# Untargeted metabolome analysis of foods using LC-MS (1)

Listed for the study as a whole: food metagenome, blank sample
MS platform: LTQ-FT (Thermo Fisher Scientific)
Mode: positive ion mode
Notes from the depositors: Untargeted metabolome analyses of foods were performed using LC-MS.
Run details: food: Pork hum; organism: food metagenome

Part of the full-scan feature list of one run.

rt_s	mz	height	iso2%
2275	686.613	2.0e5	-
2275	549.492	1.7e5	-
2275	549.091	1.7e5	-
2275	1040.075	1.3e5	-
2275	521.292	6.6e4	-
2276	749.750	1.7e5	-
2276	686.863	8.8e4	-
2276	1000.844	5.1e4	-
2278	978.954	1.1e5	-
2278	1000.508	6.2e4	-
2280	681.683	9.4e4	-
2280	864.926	9.0e4	-
2280	550.310	7.9e4	-
2280	900.444	6.9e4	-
2282	836.414	1.8e5	-
2282	770.393	1.7e5	-
2282	414.229	8.3e4	-
2282	815.928	5.8e4	-
2284	245.186	1.2e5	-
2284	542.040	1.2e5	-
2284	722.383	8.3e4	-
2284	752.252	5.9e4	-
2285	586.332	1.4e5	-
2285	664.354	9.8e4	-
2285	511.525	7.4e4	-
2285	914.769	6.6e4	-
2285	511.776	6.3e4	-
2285	681.699	5.9e4	-
2287	514.324	1.8e5	-
2287	585.315	8.5e4	-
2287	911.948	7.3e4	-
2288	827.480	5.5e4	-
2290	891.976	1.5e5	-
2290	585.064	9.4e4	-
2290	934.968	5.3e4	-
2290	779.750	5.1e4	-
2292	623.647	1.5e5	-
2292	663.839	1.4e5	-
2294	678.375	7.9e4	-
2294	377.146	6.7e4	-
2294	943.445	5.8e4	-
2296	826.414	7.9e4	-
2299	976.469	1.2e5	-
2301	611.341	1.4e5	-
2301	651.314	7.2e4	-
2301	681.842	5.9e4	-
2303	750.335	7.9e4	-
2303	919.116	6.5e4	-
2305	706.886	1.7e5	-
2305	449.915	5.7e4	-
2305	507.298	5.4e4	-
2306	1007.477	1.2e5	-
2306	624.519	1.0e5	-
2306	624.920	8.1e4	-
2308	780.397	1.9e5	-
2308	829.076	1.5e5	-
2308	653.864	1.2e5	-
2308	870.482	1.2e5	-
2308	780.145	1.0e5	-
2308	624.720	8.7e4	-
2308	1007.226	8.3e4	-
2308	551.550	7.4e4	-
2310	758.383	1.0e5	-
2310	624.319	7.8e4	-
2310	909.080	7.2e4	-
2310	649.603	6.5e4	-
2310	989.959	6.5e4	-
2310	989.709	5.7e4	-
2310	1143.260	5.2e4	-
2311	727.873	1.0e5	-
2311	552.298	5.8e4	-
2313	612.373	5.3e4	-
2315	814.647	9.1e4	-
2315	824.212	8.4e4	-
2315	668.938	7.3e4	-
2315	813.408	6.8e4	-
2315	430.256	6.8e4	-
2315	668.791	6.4e4	-
2315	998.454	5.5e4	-
2317	786.597	2.0e5	-
2317	786.396	2.0e5	-
2317	655.331	1.5e5	-
2317	824.013	1.4e5	-
2317	688.846	1.3e5	-
2317	655.499	1.3e5	-
2317	814.897	1.2e5	-
2317	785.995	1.0e5	-
2317	824.414	8.8e4	-
2317	686.843	7.3e4	-
2317	823.612	5.9e4	-
2317	779.924	5.5e4	-
2317	668.796	5.2e4	-
2318	826.414	1.9e5	-
2318	786.197	1.9e5	-
2318	658.647	1.5e5	-
2318	786.797	1.5e5	-
2318	921.702	1.2e5	-
2318	823.812	1.0e5	-
2318	921.503	9.5e4	-
2318	689.513	8.9e4	-
